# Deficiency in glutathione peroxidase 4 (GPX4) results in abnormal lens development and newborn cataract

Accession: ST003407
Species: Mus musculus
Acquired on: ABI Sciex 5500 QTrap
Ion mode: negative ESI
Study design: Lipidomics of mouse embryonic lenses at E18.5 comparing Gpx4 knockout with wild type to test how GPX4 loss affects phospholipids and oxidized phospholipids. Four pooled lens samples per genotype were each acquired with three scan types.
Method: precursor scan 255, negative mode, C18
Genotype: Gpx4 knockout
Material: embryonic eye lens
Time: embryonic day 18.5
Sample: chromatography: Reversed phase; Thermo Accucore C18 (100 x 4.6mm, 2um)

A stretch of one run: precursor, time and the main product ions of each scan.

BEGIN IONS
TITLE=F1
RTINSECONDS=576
301.00 609
324.83 585
340.92 999
355.25 804
385.50 390
404.60 292
412.00 292
515.75 366
778.73 926
805.74 414
END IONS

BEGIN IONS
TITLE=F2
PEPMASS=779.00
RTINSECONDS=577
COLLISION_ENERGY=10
508.95 376
514.94 564
528.91 356
554.91 425
558.93 406
612.91 336
634.98 485
658.92 504
738.85 317
778.85 999
END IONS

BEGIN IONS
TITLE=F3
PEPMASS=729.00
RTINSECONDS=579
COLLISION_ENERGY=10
402.99 305
464.94 239
476.95 419
504.98 275
524.90 221
544.91 485
628.90 317
648.92 281
708.86 317
728.89 999
END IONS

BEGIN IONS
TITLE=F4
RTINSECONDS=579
301.57 244
325.00 487
341.10 877
358.91 414
383.67 341
553.88 658
637.53 634
651.36 658
744.25 463
778.92 999
END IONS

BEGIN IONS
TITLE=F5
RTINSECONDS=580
322.88 96
342.00 83
347.00 227
359.07 558
403.00 165
446.69 96
467.29 145
609.46 158
637.73 999
778.63 145
END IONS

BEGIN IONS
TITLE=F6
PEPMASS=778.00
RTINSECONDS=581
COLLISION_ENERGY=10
255.26 833
464.91 458
480.25 500
481.00 555
485.89 389
717.88 347
718.40 999
737.88 347
757.91 486
777.88 458
END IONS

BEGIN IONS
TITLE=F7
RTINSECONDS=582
302.06 848
358.87 969
387.57 303
526.00 363
532.03 696
577.00 363
637.88 394
718.88 394
778.62 999
805.11 424
END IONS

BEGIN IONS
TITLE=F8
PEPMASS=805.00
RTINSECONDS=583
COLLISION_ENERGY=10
363.20 307
506.92 346
512.99 330
541.00 480
556.93 299
574.99 315
600.94 354
724.90 330
784.84 425
804.85 999
END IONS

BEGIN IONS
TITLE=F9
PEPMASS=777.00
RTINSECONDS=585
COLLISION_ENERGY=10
348.95 455
452.93 426
469.00 632
484.93 397
572.92 382
592.90 367
610.92 382
636.83 691
756.90 411
776.89 999
END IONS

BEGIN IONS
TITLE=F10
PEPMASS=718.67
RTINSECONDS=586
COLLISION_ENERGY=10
321.07 533
428.94 316
473.00 325
474.93 425
514.90 682
528.89 333
618.87 333
698.90 758
718.32 333
718.95 999
END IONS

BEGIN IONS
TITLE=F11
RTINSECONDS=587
301.67 150
324.67 183
338.04 226
341.67 172
359.11 999
372.00 161
456.82 183
508.75 247
777.32 150
805.08 311
END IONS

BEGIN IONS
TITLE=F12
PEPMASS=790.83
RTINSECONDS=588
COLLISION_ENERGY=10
426.90 323
492.29 316
526.87 633
566.90 539
586.93 747
650.85 431
690.93 554
730.85 439
770.89 812
790.87 999
END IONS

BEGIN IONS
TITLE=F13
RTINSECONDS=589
314.00 243
323.25 216
358.88 486
405.71 648
531.68 459
552.50 297
562.20 513
695.67 621
778.82 999
808.29 459
END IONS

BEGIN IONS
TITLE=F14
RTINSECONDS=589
320.29 125
339.80 305
359.00 416
398.69 930
405.21 347
422.43 139
449.00 208
506.85 180
549.35 361
778.11 999
END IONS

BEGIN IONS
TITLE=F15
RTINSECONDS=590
301.09 200
319.00 200
341.31 316
358.23 999
471.90 882
595.62 250
614.43 333
686.27 300
778.82 350
975.00 450
END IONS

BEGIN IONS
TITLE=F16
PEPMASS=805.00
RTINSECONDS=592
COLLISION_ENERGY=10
299.00 690
388.99 690
512.95 599
540.90 999
550.97 545
574.84 509
640.92 745
704.88 509
784.93 527
804.89 708
END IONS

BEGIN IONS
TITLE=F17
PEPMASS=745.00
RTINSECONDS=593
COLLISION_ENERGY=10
446.93 370
500.96 354
520.85 410
540.94 298
600.88 471
604.87 376
664.86 443
705.04 359
724.87 668
744.92 999
END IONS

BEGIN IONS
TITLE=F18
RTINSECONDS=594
301.80 472
321.20 599
339.31 254
358.82 999
404.89 272
410.33 581
577.00 545
598.67 327
779.35 345
910.59 599
END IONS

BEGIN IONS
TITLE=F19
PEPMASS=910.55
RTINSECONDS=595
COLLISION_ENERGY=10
143.08 593
153.00 395
170.97 999
312.34 758
327.09 307
571.79 384
657.02 340
686.90 329
706.89 362
910.85 637
END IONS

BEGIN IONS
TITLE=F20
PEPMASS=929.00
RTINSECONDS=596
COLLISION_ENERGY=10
311.00 328
325.09 375
464.95 515
470.95 343
494.96 624
664.94 421
745.03 343
800.95 421
848.78 343
928.80 999
END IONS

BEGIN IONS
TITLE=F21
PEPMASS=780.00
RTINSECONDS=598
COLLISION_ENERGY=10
383.05 473
422.90 386
447.91 368
475.92 368
511.95 579
513.97 350
524.95 456
535.94 403
759.88 386
779.88 999
END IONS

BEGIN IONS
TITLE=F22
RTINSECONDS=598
300.89 527
339.00 999
358.50 500
378.65 721
426.22 416
445.00 416
580.40 971
637.22 416
745.18 777
805.33 611
END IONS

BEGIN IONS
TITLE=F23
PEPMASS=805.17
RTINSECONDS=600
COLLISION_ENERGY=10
312.32 360
472.91 311
540.87 256
560.90 235
580.95 347
644.92 256
704.90 347
744.85 262
745.39 277
804.87 999
END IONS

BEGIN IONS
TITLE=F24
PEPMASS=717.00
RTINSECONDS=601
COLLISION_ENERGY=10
404.99 362
464.93 275
466.98 220
492.90 269
512.98 322
556.89 257
616.92 278
676.84 334
696.93 439
716.86 999
END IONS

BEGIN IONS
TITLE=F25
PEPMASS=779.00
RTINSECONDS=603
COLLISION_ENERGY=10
420.99 373
482.96 380
504.95 428
554.91 357
594.91 428
678.83 602
698.85 341
738.95 658
758.86 626
778.90 999
END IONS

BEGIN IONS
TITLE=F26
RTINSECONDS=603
321.62 306
342.00 235
359.26 999
378.00 188
405.00 470
532.07 388
564.13 153
633.50 188
778.93 928
806.33 212
END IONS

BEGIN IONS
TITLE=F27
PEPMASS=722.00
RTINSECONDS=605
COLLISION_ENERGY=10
458.05 377
477.89 287
557.87 287
582.00 257
621.89 371
641.88 431
661.94 490
681.87 365
701.89 520
721.90 999
END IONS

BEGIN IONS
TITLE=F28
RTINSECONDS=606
302.71 386
359.52 298
405.00 368
449.90 999
471.67 491
531.58 859
719.86 421
779.00 946
792.00 368
805.25 333
END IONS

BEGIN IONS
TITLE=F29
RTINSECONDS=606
301.20 261
334.82 999
342.00 261
358.89 282
398.86 261
549.00 456
720.75 348
779.67 326
804.00 304
826.78 261
END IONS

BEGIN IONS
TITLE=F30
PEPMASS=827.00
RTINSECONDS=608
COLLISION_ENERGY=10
338.95 917
450.91 704
514.93 819
534.90 868
542.90 737
562.94 737
622.91 999
660.87 835
726.87 737
826.81 884
END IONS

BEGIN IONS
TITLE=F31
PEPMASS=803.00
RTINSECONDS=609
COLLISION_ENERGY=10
400.98 468
490.90 351
518.89 361
530.90 351
578.87 701
598.91 446
618.93 489
742.85 319
782.94 744
802.88 999
END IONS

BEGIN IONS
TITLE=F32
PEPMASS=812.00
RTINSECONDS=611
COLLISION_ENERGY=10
329.99 336
367.00 594
435.91 366
587.95 603
628.03 475
667.87 435
751.90 514
771.93 455
791.92 504
811.88 999
END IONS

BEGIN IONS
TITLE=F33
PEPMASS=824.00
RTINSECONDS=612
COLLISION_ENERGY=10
446.94 319
460.93 351
563.89 414
599.89 319
659.98 383
743.86 319
763.93 340
783.90 383
803.87 383
823.87 999
END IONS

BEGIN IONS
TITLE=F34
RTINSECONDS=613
342.35 395
350.20 333
358.86 250
378.60 375
401.00 999
419.00 437
586.25 312
746.86 250
778.31 833
807.85 562
END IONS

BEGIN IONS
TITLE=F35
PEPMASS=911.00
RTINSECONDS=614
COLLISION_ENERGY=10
349.00 545
356.94 636
406.94 636
506.94 908
548.96 696
646.86 666
666.90 605
726.94 575
746.80 605
910.97 999
END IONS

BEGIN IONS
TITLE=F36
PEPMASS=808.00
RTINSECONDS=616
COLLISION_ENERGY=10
300.17 328
449.92 312
469.05 351
513.52 437
535.91 648
583.91 351
747.90 312
787.84 320
807.83 999
808.39 500
END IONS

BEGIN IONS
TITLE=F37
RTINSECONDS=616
320.50 879
341.20 400
358.72 959
404.79 719
418.73 679
446.92 799
499.00 480
532.86 559
718.50 559
806.29 999
END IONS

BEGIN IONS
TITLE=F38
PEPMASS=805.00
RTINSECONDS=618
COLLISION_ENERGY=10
520.93 419
598.88 432
600.90 950
620.91 419
624.98 419
664.86 518
745.42 999
765.00 493
784.83 592
804.91 913
END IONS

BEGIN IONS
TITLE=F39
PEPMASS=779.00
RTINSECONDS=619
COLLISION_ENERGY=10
430.95 340
514.94 406
574.88 380
578.93 346
586.95 393
594.95 566
614.89 406
738.81 400
758.87 506
778.89 999
END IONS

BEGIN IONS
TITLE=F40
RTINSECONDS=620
322.81 999
359.81 456
378.20 473
462.50 491
510.21 315
570.00 368
578.36 350
746.00 368
792.50 421
827.00 683
END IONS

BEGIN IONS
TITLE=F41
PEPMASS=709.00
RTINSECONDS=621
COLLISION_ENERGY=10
254.27 306
378.98 329
415.05 306
422.98 383
464.89 329
504.93 447
544.87 329
588.86 319
648.92 315
708.87 999
END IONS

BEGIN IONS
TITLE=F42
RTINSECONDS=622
323.06 885
340.54 204
358.91 999
404.78 340
421.33 795
532.60 636
578.83 363
658.00 272
778.67 726
797.25 681
END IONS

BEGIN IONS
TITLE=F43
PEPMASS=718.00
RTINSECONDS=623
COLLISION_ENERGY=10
360.95 442
380.99 540
433.94 410
469.92 393
473.90 434
513.93 491
553.92 426
637.86 524
657.84 475
717.87 999
END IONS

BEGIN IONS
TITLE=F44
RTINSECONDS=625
304.00 444
320.88 518
340.14 888
359.05 999
378.00 592
403.77 814
432.00 999
645.11 703
730.40 444
779.05 999
END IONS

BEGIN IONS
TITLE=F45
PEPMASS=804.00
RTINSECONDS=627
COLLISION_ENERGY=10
480.26 427
496.01 367
579.96 391
619.93 421
663.86 421
743.87 409
744.40 999
763.88 572
783.89 722
803.87 879
END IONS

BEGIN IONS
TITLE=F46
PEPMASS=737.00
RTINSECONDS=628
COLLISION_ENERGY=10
319.10 369
350.99 446
404.98 398
476.96 340
486.98 349
488.98 407
492.89 504
512.94 776
552.92 659
736.87 999
END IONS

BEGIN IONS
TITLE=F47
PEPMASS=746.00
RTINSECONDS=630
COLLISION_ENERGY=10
376.89 195
448.85 239
451.90 212
468.80 212
565.93 336
625.87 203
685.86 239
700.29 195
705.90 203
745.84 999
END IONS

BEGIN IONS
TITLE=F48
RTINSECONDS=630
304.00 124
322.72 165
360.92 999
378.92 505
405.00 175
430.75 155
447.00 278
453.60 309
533.45 268
778.71 185
END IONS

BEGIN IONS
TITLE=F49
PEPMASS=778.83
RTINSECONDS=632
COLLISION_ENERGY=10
255.26 282
552.92 220
554.92 402
574.89 427
614.94 489
618.85 245
634.91 274
678.91 240
698.94 257
778.85 999
END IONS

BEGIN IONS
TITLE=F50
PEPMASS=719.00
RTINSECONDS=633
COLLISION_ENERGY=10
315.04 342
420.97 314
514.92 383
534.91 375
598.90 290
618.89 431
638.85 370
658.84 302
698.88 455
718.87 999
END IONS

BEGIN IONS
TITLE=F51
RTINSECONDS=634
314.65 213
322.86 999
341.68 139
358.50 180
398.92 172
643.60 180
701.25 205
715.12 147
764.89 237
778.29 336
END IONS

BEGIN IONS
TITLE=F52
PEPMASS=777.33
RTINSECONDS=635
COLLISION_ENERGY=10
365.00 571
448.93 942
454.96 500
462.92 685
465.00 599
493.05 599
550.86 757
552.88 528
572.92 999
717.38 542
END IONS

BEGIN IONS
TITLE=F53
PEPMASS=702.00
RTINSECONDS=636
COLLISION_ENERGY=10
369.95 188
378.89 282
464.00 247
475.97 282
537.96 200
601.81 223
621.91 294
641.85 388
681.90 317
701.93 999
END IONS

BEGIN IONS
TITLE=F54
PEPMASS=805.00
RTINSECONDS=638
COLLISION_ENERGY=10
477.05 651
550.85 545
580.91 605
598.89 605
600.86 681
620.89 545
638.94 772
724.84 878
804.88 999
805.06 636
END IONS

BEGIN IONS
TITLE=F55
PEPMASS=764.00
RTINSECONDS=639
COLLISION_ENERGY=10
372.04 469
413.97 395
492.02 432
512.00 444
563.51 999
565.55 469
603.85 456
643.90 654
743.96 469
763.88 530
END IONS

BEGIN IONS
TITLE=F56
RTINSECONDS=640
304.25 768
359.31 999
388.00 461
418.25 333
447.13 666
532.50 512
693.35 461
773.71 615
789.88 692
805.00 512
END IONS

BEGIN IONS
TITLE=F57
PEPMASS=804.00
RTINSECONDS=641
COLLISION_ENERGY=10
466.92 688
480.12 777
573.94 910
597.99 555
635.83 644
678.06 511
683.96 666
703.84 666
744.41 932
803.90 999
END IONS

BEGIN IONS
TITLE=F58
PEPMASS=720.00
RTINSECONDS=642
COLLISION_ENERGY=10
239.21 303
253.23 838
282.25 503
382.99 303
389.17 432
659.40 335
660.38 464
699.89 309
719.91 638
720.34 999
END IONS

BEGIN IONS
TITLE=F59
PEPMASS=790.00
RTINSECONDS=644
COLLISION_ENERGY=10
438.18 999
481.83 410
494.90 461
564.00 384
565.89 423
585.94 487
609.89 423
709.94 423
769.96 845
789.89 794
END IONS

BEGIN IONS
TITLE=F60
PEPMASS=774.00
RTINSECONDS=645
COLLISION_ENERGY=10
442.00 507
483.94 682
490.00 476
549.90 476
561.99 428
565.91 491
610.95 999
673.84 460
714.29 428
773.87 745
END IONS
